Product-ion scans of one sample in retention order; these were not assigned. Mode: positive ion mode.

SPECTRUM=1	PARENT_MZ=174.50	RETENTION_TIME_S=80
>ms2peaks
171.098/0.03 170.094/0.05 163.060/0.04 158.094/0.05
157.083/0.05 156.076/0.05 152.033/0.07 151.049/0.07
140.905/0.04 138.905/0.10 138.054/0.09 137.068/0.04
134.018/0.03 130.091/0.12 129.104/0.03 124.088/0.04
120.005/0.04 116.070/0.17 110.071/0.17 96.922/0.08
90.977/0.30 84.080/0.12 82.945/0.43 80.947/1.00
71.066/0.04 70.065/0.51 60.056/0.08 59.060/0.03
END

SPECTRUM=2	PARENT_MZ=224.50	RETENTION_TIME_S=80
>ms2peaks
221.019/0.03 219.082/0.18 219.025/0.06 218.088/0.09
216.921/0.04 205.056/0.05 204.055/0.15 203.051/1.00
202.065/0.04 201.072/0.03 191.041/0.21 177.058/0.10
164.917/0.06 159.049/0.07 158.963/0.10 148.933/0.03
138.906/0.03 134.018/0.03 120.003/0.07 104.991/0.03
98.917/0.08 96.920/0.18 90.975/0.41 82.944/0.44
80.946/0.94
END

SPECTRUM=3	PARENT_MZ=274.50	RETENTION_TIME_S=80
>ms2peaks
236.991/0.07 226.949/0.05 225.033/0.04 222.870/0.04
222.021/0.07 221.017/0.56 219.081/0.08 218.919/0.07
216.922/0.16 208.891/0.10 206.893/0.14 203.052/0.11
200.039/0.04 198.861/0.07 196.865/0.06 191.039/0.09
164.920/0.04 158.963/0.04 140.902/0.06 138.905/0.09
104.991/0.04 104.106/0.21 98.917/0.05 96.920/0.12
90.975/0.13 86.095/0.05 82.944/0.42 80.946/1.00
END

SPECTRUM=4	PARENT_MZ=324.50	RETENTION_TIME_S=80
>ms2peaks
301.143/0.21 281.099/0.12 280.094/0.96 256.822/0.14
254.827/0.12 232.897/0.08 226.953/0.08 222.872/0.08
221.019/0.64 218.921/0.28 216.923/0.67 208.892/0.25
206.895/0.44 203.054/0.51 200.861/0.09 200.039/0.09
198.864/0.24 196.865/0.19 191.042/0.44 158.965/0.10
140.903/0.09 138.907/0.15 134.019/0.09 104.106/0.16
96.921/0.24 90.976/0.26 82.944/0.43 80.947/1.00
END

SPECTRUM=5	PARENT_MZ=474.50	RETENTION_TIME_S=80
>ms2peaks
467.103/0.13 402.823/0.11 400.829/0.11 392.799/0.15
390.802/0.10 382.768/0.16 334.838/0.09 280.093/0.26
266.852/0.20 264.854/0.17 258.820/0.22 256.823/0.47
254.826/0.32 232.898/0.18 226.953/0.29 222.870/0.13
218.921/0.40 216.923/1.00 208.891/0.30 206.895/0.41
198.862/0.26 196.865/0.27 191.041/0.31 158.965/0.15
96.922/0.12 90.977/0.13 82.945/0.14 80.947/0.28
END

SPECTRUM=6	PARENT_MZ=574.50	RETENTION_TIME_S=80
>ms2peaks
452.755/0.16 450.756/0.21 448.760/0.14 442.727/0.18
440.729/0.25 394.795/0.15 392.798/0.28 390.801/0.23
384.767/0.18 382.770/0.27 380.771/0.18 372.741/0.16
324.812/0.15 266.851/0.26 264.855/0.26 258.819/0.24
256.823/0.43 254.825/0.37 232.897/0.21 226.953/0.36
218.921/0.35 216.923/1.00 208.891/0.29 206.895/0.44
198.863/0.21 196.867/0.17 191.042/0.32 80.948/0.17
END

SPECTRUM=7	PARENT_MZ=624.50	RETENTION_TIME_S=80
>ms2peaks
510.715/0.25 508.716/0.30 506.717/0.23 500.685/0.26
498.689/0.26 490.655/0.22 488.659/0.23 430.700/0.23
392.798/0.33 390.800/0.26 384.766/0.26 382.770/0.36
380.772/0.25 374.738/0.23 372.741/0.30 266.851/0.30
264.855/0.31 258.820/0.30 256.822/0.65 254.826/0.48
232.898/0.29 226.953/0.47 218.921/0.33 216.924/1.00
208.891/0.27 206.894/0.37 198.862/0.23 191.041/0.34
END

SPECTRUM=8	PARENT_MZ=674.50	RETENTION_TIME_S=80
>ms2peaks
654.714/0.19 566.674/0.20 558.639/0.23 556.642/0.20
498.685/0.20 490.654/0.21 440.725/0.22 438.730/0.19
432.693/0.23 430.698/0.25 402.825/0.23 392.796/0.21
390.799/0.20 382.767/0.25 372.739/0.20 266.850/0.20
264.853/0.22 258.819/0.19 256.822/0.39 254.825/0.34
232.897/0.30 226.952/0.45 218.920/0.38 216.923/1.00
208.891/0.19 206.894/0.33 203.052/0.25 191.041/0.37
END

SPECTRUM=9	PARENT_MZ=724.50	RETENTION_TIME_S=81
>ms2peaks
712.676/0.29 710.639/0.24 706.626/0.23 704.646/0.23
702.643/0.24 586.732/0.19 578.700/0.19 576.706/0.24
518.745/0.16 508.715/0.19 498.683/0.18 440.724/0.16
400.828/0.19 394.793/0.16 392.795/0.22 390.798/0.22
382.764/0.22 266.848/0.17 264.853/0.16 256.820/0.24
254.823/0.18 232.897/0.25 226.953/0.41 218.920/0.30
216.923/1.00 206.893/0.25 203.052/0.22 191.040/0.23
END

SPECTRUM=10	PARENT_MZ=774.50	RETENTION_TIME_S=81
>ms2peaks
772.629/0.45 770.635/0.40 768.608/0.35 764.600/0.34
762.601/0.51 760.609/0.44 758.581/0.38 756.551/0.29
754.569/0.36 752.578/0.41 750.581/0.26 664.530/0.33
644.686/0.25 642.665/0.27 634.658/0.26 566.672/0.26
508.714/0.26 488.655/0.26 432.696/0.26 392.796/0.30
382.767/0.32 380.771/0.25 256.823/0.27 232.897/0.26
226.952/0.60 218.920/0.32 216.923/1.00 191.041/0.28
END

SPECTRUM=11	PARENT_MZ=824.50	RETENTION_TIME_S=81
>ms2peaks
822.562/0.59 820.565/0.73 818.561/0.72 816.530/0.67
814.514/0.65 812.535/0.81 810.537/0.85 808.532/0.76
806.494/0.71 804.492/0.70 802.508/0.79 800.507/0.61
784.434/0.35 782.446/0.47 780.446/0.47 760.601/0.38
752.575/0.44 750.567/0.35 742.546/0.36 694.618/0.38
692.620/0.40 684.583/0.40 568.673/0.37 566.675/0.42
500.684/0.35 440.727/0.37 226.952/0.56 216.924/1.00
END

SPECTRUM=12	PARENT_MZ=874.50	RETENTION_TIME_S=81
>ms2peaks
870.520/0.39 859.574/0.40 858.562/0.38 854.562/0.45
822.543/0.48 818.574/0.37 812.527/0.70 810.530/0.76
808.519/0.78 806.487/0.62 804.501/0.51 802.497/0.72
800.502/0.86 798.488/0.71 796.460/0.66 794.470/0.59
792.468/0.65 790.478/0.54 788.477/0.51 786.439/0.37
784.441/0.51 782.446/0.61 780.446/0.49 760.606/0.48
232.897/0.38 226.951/0.75 216.923/1.00 191.041/0.40
END

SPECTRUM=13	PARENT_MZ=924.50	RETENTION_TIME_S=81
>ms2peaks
916.549/0.52 914.541/0.53 912.550/0.51 910.555/0.63
906.553/0.73 904.526/0.44 902.548/0.62 818.543/0.46
814.506/0.65 812.529/0.79 810.534/1.00 808.526/0.77
806.476/0.70 804.491/0.74 802.503/0.91 800.502/0.91
798.497/0.69 796.447/0.45 794.472/0.73 792.471/0.90
790.476/0.87 788.479/0.50 786.438/0.47 784.438/0.59
782.443/0.64 780.439/0.50 226.952/0.58 216.923/0.87
END

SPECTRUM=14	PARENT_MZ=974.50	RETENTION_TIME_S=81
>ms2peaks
972.510/0.66 970.504/0.66 967.503/0.58 966.551/0.66
964.524/0.77 962.491/0.77 960.521/0.75 958.513/0.94
956.518/0.91 954.516/0.99 952.498/0.75 818.528/0.56
804.490/0.57 802.497/0.83 800.501/0.96 798.478/0.70
796.468/0.92 794.471/0.80 792.470/0.98 790.474/0.91
788.472/0.65 786.445/0.66 784.443/0.79 782.440/1.00
780.449/0.87 778.453/0.51 226.952/0.66 216.923/0.89
END

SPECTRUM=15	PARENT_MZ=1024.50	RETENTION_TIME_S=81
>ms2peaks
1024.505/0.66 1022.484/0.77 1021.443/0.54 1018.485/0.77
1016.477/0.75 1015.435/0.59 1014.483/0.88 1012.482/0.91
1010.433/0.91 1009.465/0.48 1008.459/0.83 1007.458/0.46
1006.449/0.55 1004.457/1.00 1002.452/0.75 816.468/0.42
810.531/0.48 808.505/0.53 794.460/0.50 792.468/0.66
790.479/0.52 788.474/0.56 786.443/0.46 784.443/0.74
782.446/0.68 780.445/0.68 226.953/0.48 216.924/0.57
END

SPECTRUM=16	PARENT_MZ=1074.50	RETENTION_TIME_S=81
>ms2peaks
1072.441/0.79 1071.438/0.41 1070.431/0.76 1068.423/0.93
1066.425/0.72 1065.438/0.41 1064.429/0.90 1063.440/0.42
1062.419/0.99 1061.422/0.41 1060.401/0.98 1058.396/0.79
1056.404/0.90 1054.412/1.00 1052.392/0.95 812.522/0.63
810.520/0.39 806.463/0.44 804.489/0.54 802.497/0.65
800.508/0.50 798.509/0.49 792.475/0.46 790.473/0.60
782.446/0.50 780.450/0.42 226.953/0.44 216.924/0.39
END

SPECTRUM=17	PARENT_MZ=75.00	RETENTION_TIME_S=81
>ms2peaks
72.078/0.72 70.061/0.22 67.520/0.07 64.013/0.36
62.062/0.14 61.037/0.07 59.048/1.00 58.063/0.14
57.055/0.20 56.047/0.37 53.019/0.26 53.002/0.13
END

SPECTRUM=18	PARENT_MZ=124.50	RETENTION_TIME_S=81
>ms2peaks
118.084/0.13 116.071/0.03 104.105/0.04 96.077/0.08
90.975/0.18 84.079/0.13 84.043/0.14 82.944/0.37
80.946/1.00 72.079/0.04 70.064/0.07 64.015/0.15
59.071/0.03 58.064/0.13 56.049/0.05
END

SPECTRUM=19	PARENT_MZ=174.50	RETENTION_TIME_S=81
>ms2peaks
171.097/0.04 170.091/0.05 158.091/0.04 157.083/0.05
156.076/0.04 156.041/0.05 152.032/0.05 151.047/0.08
140.901/0.07 138.905/0.10 138.052/0.09 137.067/0.05
130.091/0.09 129.101/0.04 124.085/0.06 120.003/0.04
116.070/0.22 110.070/0.17 96.921/0.06 95.058/0.05
90.976/0.32 84.080/0.10 82.944/0.50 80.946/1.00
71.067/0.06 70.064/0.70 60.055/0.08 56.048/0.04
END

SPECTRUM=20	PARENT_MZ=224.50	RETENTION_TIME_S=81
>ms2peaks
219.084/0.09 219.026/0.05 218.087/0.06 205.055/0.06
204.057/0.21 203.052/0.78 202.065/0.05 191.042/0.17
177.062/0.04 164.920/0.04 164.031/0.03 158.963/0.09
150.014/0.03 138.905/0.04 134.018/0.03 120.003/0.03
98.917/0.06 96.921/0.16 90.976/0.35 82.944/0.37
80.947/1.00
END

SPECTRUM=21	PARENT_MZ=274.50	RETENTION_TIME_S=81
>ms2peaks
258.110/0.05 236.994/0.09 225.036/0.08 222.023/0.10
221.019/0.91 219.083/0.10 218.921/0.07 216.923/0.20
208.892/0.14 206.895/0.16 203.054/0.28 198.864/0.09
196.866/0.10 191.041/0.12 165.013/0.08 158.965/0.07
150.014/0.06 149.024/0.05 140.905/0.09 138.906/0.13
104.993/0.08 104.107/0.28 98.919/0.06 96.922/0.16
90.977/0.19 86.097/0.08 82.945/0.40 80.948/1.00
END

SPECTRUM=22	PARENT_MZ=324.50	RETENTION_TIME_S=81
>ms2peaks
301.139/0.20 281.094/0.08 280.091/0.77 258.816/0.07
256.818/0.13 254.823/0.09 226.950/0.08 222.867/0.08
221.019/0.37 218.919/0.25 216.922/0.58 208.891/0.21
206.892/0.33 203.051/0.57 198.861/0.18 196.864/0.16
191.039/0.35 158.963/0.09 140.903/0.09 140.068/0.09
138.907/0.09 134.019/0.09 104.107/0.11 98.919/0.09
96.922/0.22 90.977/0.22 82.945/0.39 80.948/1.00
END

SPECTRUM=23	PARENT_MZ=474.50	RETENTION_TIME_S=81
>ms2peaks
467.103/0.18 392.797/0.15 390.799/0.10 384.765/0.10
382.766/0.15 334.838/0.10 332.842/0.11 280.094/0.20
266.851/0.21 264.854/0.20 258.820/0.23 256.822/0.48
254.826/0.34 232.898/0.20 226.953/0.32 222.871/0.13
218.921/0.43 216.923/1.00 208.892/0.32 206.896/0.40
198.862/0.29 196.866/0.25 191.041/0.35 158.964/0.14
96.922/0.16 90.977/0.14 82.945/0.14 80.948/0.33
END

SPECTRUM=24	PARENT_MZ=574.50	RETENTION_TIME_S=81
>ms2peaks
508.713/0.14 452.750/0.14 450.757/0.19 448.757/0.13
442.724/0.19 440.726/0.20 394.794/0.14 392.798/0.24
390.798/0.21 384.765/0.15 382.768/0.24 380.773/0.15
372.739/0.15 266.850/0.24 264.853/0.26 258.818/0.26
256.821/0.46 254.825/0.33 232.897/0.18 226.953/0.31
218.920/0.32 216.923/1.00 208.891/0.28 206.894/0.41
198.863/0.19 196.866/0.19 191.042/0.31 80.948/0.15
END

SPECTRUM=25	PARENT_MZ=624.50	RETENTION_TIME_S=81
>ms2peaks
510.711/0.24 508.716/0.27 500.683/0.22 498.684/0.25
490.652/0.24 440.727/0.26 432.695/0.26 430.697/0.25
392.797/0.34 390.799/0.26 384.765/0.27 382.768/0.44
380.771/0.28 374.736/0.27 372.742/0.29 266.851/0.32
264.853/0.31 258.818/0.36 256.821/0.69 254.825/0.63
232.897/0.31 226.952/0.47 218.920/0.34 216.923/1.00
208.892/0.27 206.894/0.40 198.862/0.27 191.041/0.40
END

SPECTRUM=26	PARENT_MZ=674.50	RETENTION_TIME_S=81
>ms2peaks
654.718/0.20 568.670/0.18 566.671/0.20 558.640/0.20
556.637/0.20 500.679/0.21 498.683/0.18 490.656/0.19
440.724/0.20 432.693/0.23 430.698/0.24 392.794/0.24
382.770/0.24 374.734/0.18 372.738/0.19 266.850/0.19
264.853/0.23 258.818/0.21 256.821/0.40 254.823/0.30
232.898/0.25 226.952/0.42 218.919/0.33 216.923/1.00
208.893/0.18 206.894/0.28 203.053/0.26 191.041/0.33
END

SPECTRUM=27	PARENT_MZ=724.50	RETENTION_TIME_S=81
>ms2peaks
714.672/0.22 712.679/0.24 706.641/0.22 704.647/0.26
702.648/0.24 586.731/0.21 578.697/0.20 576.699/0.21
518.744/0.20 508.715/0.17 498.686/0.19 450.753/0.17
440.726/0.18 400.828/0.18 392.798/0.28 390.798/0.25
382.766/0.22 266.849/0.19 264.853/0.19 256.821/0.26
254.823/0.20 232.898/0.27 226.952/0.48 218.920/0.30
216.923/1.00 206.895/0.24 203.054/0.27 191.041/0.30
END

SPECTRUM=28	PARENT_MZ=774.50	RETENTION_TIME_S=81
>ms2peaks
772.627/0.43 770.629/0.47 768.596/0.42 764.601/0.34
762.602/0.50 760.609/0.50 758.592/0.37 756.560/0.28
754.572/0.37 752.576/0.46 666.522/0.25 664.523/0.25
636.653/0.28 634.663/0.26 556.640/0.26 508.716/0.28
490.655/0.27 488.654/0.28 430.698/0.29 392.796/0.31
382.767/0.34 256.821/0.29 232.897/0.34 226.953/0.60
218.920/0.32 216.923/1.00 203.053/0.27 191.041/0.29
END

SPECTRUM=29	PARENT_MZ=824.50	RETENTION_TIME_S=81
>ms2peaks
822.562/0.63 820.564/0.65 818.566/0.53 816.537/0.62
814.527/0.59 812.533/0.75 810.536/0.84 808.540/0.57
806.488/0.67 804.497/0.57 802.506/0.75 800.504/0.53
790.481/0.34 784.446/0.43 782.452/0.50 780.458/0.47
760.600/0.35 692.617/0.33 684.583/0.40 626.628/0.34
566.670/0.33 558.643/0.35 498.686/0.35 440.726/0.34
382.769/0.39 226.953/0.54 216.923/1.00 191.042/0.33
END

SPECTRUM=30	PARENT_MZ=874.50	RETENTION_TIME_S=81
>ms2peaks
870.518/0.47 868.550/0.44 863.559/0.51 854.562/0.60
852.606/0.44 820.559/0.44 814.521/0.57 812.534/0.60
810.533/0.81 808.540/0.52 806.495/0.50 804.496/0.67
802.501/0.78 800.504/0.72 798.506/0.48 796.453/0.43
794.471/0.51 792.473/0.65 790.472/0.60 788.474/0.44
784.439/0.49 782.447/0.61 780.437/0.54 760.600/0.42
694.610/0.42 226.953/0.69 216.923/1.00 191.040/0.42
END

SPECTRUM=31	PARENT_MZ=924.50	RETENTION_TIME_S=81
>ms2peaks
916.534/0.47 914.552/0.45 912.542/0.46 908.568/0.69
906.573/0.62 904.550/0.73 902.546/0.48 818.535/0.46
814.511/0.60 812.519/0.52 810.532/0.89 808.531/0.48
806.472/0.40 804.490/0.61 802.490/0.84 800.503/1.00
798.500/0.54 796.451/0.72 794.466/0.60 792.479/0.65
790.474/0.75 788.471/0.51 786.440/0.40 784.440/0.48
782.439/0.59 780.442/0.54 226.952/0.45 216.922/0.72
END

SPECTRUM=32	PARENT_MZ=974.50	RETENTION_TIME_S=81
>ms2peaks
972.481/0.47 966.539/0.66 964.518/0.72 962.501/0.71
960.509/0.66 958.522/0.65 956.531/1.00 954.527/0.84
952.492/0.74 828.522/0.57 818.507/0.56 816.493/0.52
804.489/0.47 802.495/0.53 800.501/0.52 798.459/0.90
796.451/0.73 794.465/0.74 792.469/0.76 790.475/0.76
788.463/0.62 786.441/0.67 784.440/0.83 782.439/0.94
780.444/0.76 226.950/0.56 216.922/0.76 191.039/0.47
END

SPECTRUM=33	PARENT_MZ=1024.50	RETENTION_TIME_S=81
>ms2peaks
1024.502/0.54 1022.500/0.55 1020.467/0.72 1018.469/0.63
1016.491/0.56 1014.475/0.96 1012.471/0.77 1010.456/0.78
1008.457/0.95 1006.463/0.70 1004.459/1.00 1002.458/0.53
820.561/0.38 816.504/0.47 810.525/0.50 808.506/0.59
802.501/0.45 800.501/0.49 798.467/0.62 796.449/0.48
794.470/0.43 792.473/0.56 790.476/0.57 788.475/0.50
784.444/0.61 782.443/0.74 780.446/0.62 216.924/0.61
END

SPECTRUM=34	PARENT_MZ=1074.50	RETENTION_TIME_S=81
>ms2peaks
1072.434/0.90 1070.401/0.86 1068.418/0.74 1067.455/0.57
1066.417/0.84 1064.432/0.88 1062.420/1.00 1060.423/0.94
1058.411/0.83 1056.402/0.85 1055.449/0.51 1054.401/0.94
1053.454/0.43 1052.395/0.87 812.531/0.42 810.532/0.48
806.475/0.60 804.497/0.58 802.501/0.69 800.501/0.66
798.500/0.45 794.467/0.43 792.479/0.48 790.482/0.44
784.440/0.40 782.443/0.37 780.443/0.42 216.924/0.40
END

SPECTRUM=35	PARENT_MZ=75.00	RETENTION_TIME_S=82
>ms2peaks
72.079/0.24 70.064/0.12 65.036/0.04 64.014/0.06
61.039/0.30 60.077/0.08 59.047/1.00 58.064/0.34
58.030/0.06 56.048/0.07 53.015/0.04 53.000/0.05
END

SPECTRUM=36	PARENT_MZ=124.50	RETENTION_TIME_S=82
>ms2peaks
119.088/0.03 118.086/0.49 104.108/0.18 96.078/0.38
90.977/0.16 84.082/0.16 84.044/0.24 82.945/0.35
81.056/0.04 80.948/1.00 74.097/0.03 72.080/0.05
70.065/0.14 64.016/0.13 60.081/0.15 59.073/0.18
58.065/0.56 56.050/0.09 53.001/0.03
END

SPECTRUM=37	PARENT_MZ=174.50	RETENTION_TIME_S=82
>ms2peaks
170.090/0.05 158.091/0.05 156.076/0.06 156.041/0.13
152.028/0.04 151.044/0.12 140.900/0.05 140.066/0.05
138.903/0.07 138.051/0.08 137.067/0.04 130.092/0.11
129.100/0.05 124.087/0.05 120.002/0.04 116.069/0.23
110.069/0.17 96.921/0.07 95.057/0.05 93.042/0.05
90.975/0.28 84.079/0.11 82.943/0.43 80.946/1.00
71.065/0.07 70.063/0.66 60.054/0.08 59.059/0.05
END

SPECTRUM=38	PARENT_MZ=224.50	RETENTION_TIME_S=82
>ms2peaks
219.085/0.10 219.030/0.06 218.088/0.08 205.059/0.07
204.057/0.22 203.053/0.90 202.065/0.04 201.076/0.05
191.042/0.19 158.965/0.09 140.069/0.04 134.020/0.04
120.003/0.04 104.994/0.05 98.919/0.07 96.922/0.18
90.977/0.37 82.945/0.37 80.948/1.00
END

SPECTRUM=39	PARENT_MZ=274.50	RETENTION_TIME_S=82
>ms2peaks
236.991/0.05 225.035/0.06 222.870/0.04 222.021/0.06
221.018/0.50 219.083/0.04 218.920/0.06 216.922/0.14
208.891/0.08 206.893/0.13 203.052/0.34 198.862/0.06
196.864/0.06 191.040/0.07 165.013/0.06 164.921/0.04
158.964/0.05 140.902/0.06 138.905/0.08 135.001/0.04
104.991/0.11 104.106/0.16 98.917/0.04 96.921/0.13
90.975/0.13 86.096/0.04 82.944/0.31 80.946/1.00
END

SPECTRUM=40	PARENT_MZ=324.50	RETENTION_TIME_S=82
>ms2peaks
301.141/0.15 280.091/0.64 256.820/0.13 254.824/0.11
232.894/0.08 221.019/0.39 218.919/0.25 216.923/0.59
208.891/0.26 206.894/0.35 204.056/0.09 203.052/0.75
200.859/0.08 198.862/0.20 196.864/0.21 191.040/0.46
164.029/0.09 158.964/0.12 148.935/0.08 140.903/0.13
140.068/0.47 138.907/0.11 134.018/0.11 98.919/0.09
96.921/0.22 90.976/0.26 82.944/0.37 80.947/1.00
END

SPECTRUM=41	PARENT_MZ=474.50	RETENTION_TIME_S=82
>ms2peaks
467.105/0.17 392.800/0.14 390.799/0.09 382.770/0.14
314.782/0.10 280.095/0.21 266.851/0.21 264.855/0.13
258.820/0.21 256.823/0.46 254.825/0.31 232.898/0.18
226.954/0.31 224.867/0.10 222.870/0.13 218.922/0.39
216.924/1.00 208.892/0.30 206.895/0.39 200.860/0.10
198.863/0.27 196.867/0.25 191.042/0.38 158.965/0.16
96.922/0.15 90.978/0.12 82.945/0.15 80.948/0.29
END

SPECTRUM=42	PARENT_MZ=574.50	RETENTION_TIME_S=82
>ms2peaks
452.753/0.14 450.753/0.19 442.721/0.16 440.725/0.21
432.696/0.14 402.826/0.14 394.793/0.14 392.797/0.22
390.800/0.20 384.766/0.16 382.769/0.29 380.773/0.17
372.739/0.15 266.850/0.26 264.852/0.26 258.819/0.24
256.821/0.44 254.825/0.35 232.897/0.18 226.952/0.32
218.921/0.32 216.924/1.00 208.892/0.29 206.895/0.45
198.862/0.22 196.867/0.18 191.042/0.35 80.948/0.17
END

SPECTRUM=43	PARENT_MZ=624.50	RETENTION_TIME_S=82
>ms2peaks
508.712/0.31 498.681/0.26 490.655/0.24 440.726/0.25
432.695/0.24 430.694/0.28 392.794/0.28 390.799/0.26
384.765/0.29 382.768/0.42 380.771/0.27 374.735/0.26
372.740/0.31 266.849/0.34 264.853/0.30 258.817/0.38
256.820/0.73 254.825/0.61 232.898/0.33 226.952/0.50
218.920/0.36 216.923/1.00 208.892/0.29 206.894/0.40
203.053/0.35 198.862/0.26 196.866/0.26 191.041/0.46
END

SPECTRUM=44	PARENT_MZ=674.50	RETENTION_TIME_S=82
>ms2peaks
568.671/0.20 566.672/0.22 558.640/0.19 556.640/0.20
500.683/0.21 490.651/0.22 440.726/0.21 432.693/0.23
430.695/0.22 402.825/0.20 400.830/0.20 392.797/0.25
390.802/0.20 382.767/0.23 372.739/0.22 266.850/0.20
264.853/0.23 258.819/0.25 256.821/0.40 254.825/0.33
232.897/0.26 226.952/0.45 218.920/0.32 216.923/1.00
208.891/0.20 206.895/0.29 203.052/0.29 191.041/0.40
END

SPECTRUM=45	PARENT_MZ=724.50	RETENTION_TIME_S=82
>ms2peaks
720.662/0.19 714.672/0.19 712.675/0.25 710.659/0.23
706.633/0.20 704.645/0.27 702.652/0.29 586.728/0.20
578.697/0.21 576.700/0.21 568.670/0.17 440.724/0.17
432.698/0.17 402.827/0.18 392.797/0.27 390.801/0.23
382.769/0.26 380.772/0.20 256.823/0.27 254.825/0.21
232.898/0.28 226.953/0.44 219.027/0.22 218.921/0.26
216.924/1.00 206.896/0.21 203.054/0.44 191.042/0.31
END

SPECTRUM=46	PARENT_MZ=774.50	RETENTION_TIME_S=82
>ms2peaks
772.632/0.55 770.635/0.39 764.599/0.34 762.601/0.57
760.610/0.53 758.574/0.33 756.559/0.30 754.568/0.33
752.570/0.39 724.487/0.31 664.532/0.31 636.658/0.33
634.661/0.29 508.716/0.32 490.653/0.30 488.655/0.29
440.724/0.29 432.695/0.33 430.698/0.30 392.797/0.34
382.767/0.38 256.822/0.33 232.897/0.29 226.953/0.58
218.921/0.33 216.923/1.00 203.053/0.30 191.041/0.37
END

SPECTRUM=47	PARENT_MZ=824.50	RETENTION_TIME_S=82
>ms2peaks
822.552/0.64 820.557/0.83 818.554/0.68 816.518/0.69
814.515/0.64 812.521/0.69 810.526/0.87 808.523/0.83
806.483/0.73 804.491/0.66 802.495/0.79 800.496/0.61
784.437/0.35 782.449/0.50 780.441/0.42 754.562/0.37
752.570/0.38 692.606/0.39 686.573/0.36 684.583/0.35
626.629/0.35 568.665/0.38 558.640/0.35 500.684/0.34
498.684/0.35 226.952/0.57 216.922/1.00 191.039/0.36
END

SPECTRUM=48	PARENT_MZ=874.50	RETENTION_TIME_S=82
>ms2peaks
854.571/0.51 852.588/0.53 822.557/0.47 820.548/0.67
818.517/0.68 816.492/0.47 814.502/0.56 812.529/0.62
810.529/0.67 808.529/0.39 806.488/0.58 804.487/0.71
802.497/0.96 800.500/0.94 798.492/0.86 796.459/0.50
794.464/0.63 792.471/0.62 790.471/0.84 788.458/0.46
784.438/0.61 782.440/0.70 780.447/0.48 762.596/0.44
232.896/0.40 226.950/0.72 216.922/1.00 191.040/0.44
END

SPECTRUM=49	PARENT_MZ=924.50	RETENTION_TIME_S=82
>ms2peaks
914.542/0.48 912.540/0.50 910.578/0.40 908.600/0.41
906.563/0.70 904.536/0.59 902.559/0.60 818.537/0.43
814.515/0.60 812.525/0.77 810.532/0.58 808.532/0.74
806.477/0.68 804.490/0.75 802.499/1.00 800.498/0.94
798.486/0.89 796.456/0.73 794.467/0.70 792.472/0.83
790.477/0.79 788.474/0.67 786.449/0.51 784.446/0.55
782.448/0.61 780.449/0.57 226.953/0.50 216.923/0.78
END

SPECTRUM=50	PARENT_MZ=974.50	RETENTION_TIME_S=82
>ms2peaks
972.512/0.65 970.526/0.75 968.534/0.78 966.553/0.63
964.539/0.82 962.518/0.83 960.518/0.62 958.516/0.86
956.522/0.77 954.547/0.90 952.515/0.77 826.510/0.53
804.483/0.62 802.500/0.66 800.482/0.58 798.463/0.97
796.442/0.78 794.451/0.65 792.469/1.00 790.475/0.90
788.470/0.71 786.439/0.62 784.441/0.91 782.444/0.91
780.449/0.92 778.448/0.50 226.953/0.66 216.923/0.74
END

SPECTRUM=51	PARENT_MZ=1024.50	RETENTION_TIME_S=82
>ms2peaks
1024.487/0.75 1022.491/0.69 1020.426/0.43 1018.448/0.70
1016.487/0.82 1014.487/0.90 1012.479/0.90 1010.460/0.73
1008.452/0.57 1007.453/0.42 1006.465/1.00 1004.466/0.72
1002.428/0.85 814.506/0.45 812.533/0.45 808.484/0.67
802.480/0.55 796.445/0.48 794.463/0.45 792.464/0.59
790.468/0.53 788.476/0.50 786.438/0.48 784.443/0.64
782.448/0.70 780.448/0.63 778.447/0.46 216.923/0.43
END

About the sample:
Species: Homo sapiens
MS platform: TripleTOF 5600+
Method: SWATH positive mode
Clinical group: NASH with hepatocellular carcinoma
Material: serum
Dataset: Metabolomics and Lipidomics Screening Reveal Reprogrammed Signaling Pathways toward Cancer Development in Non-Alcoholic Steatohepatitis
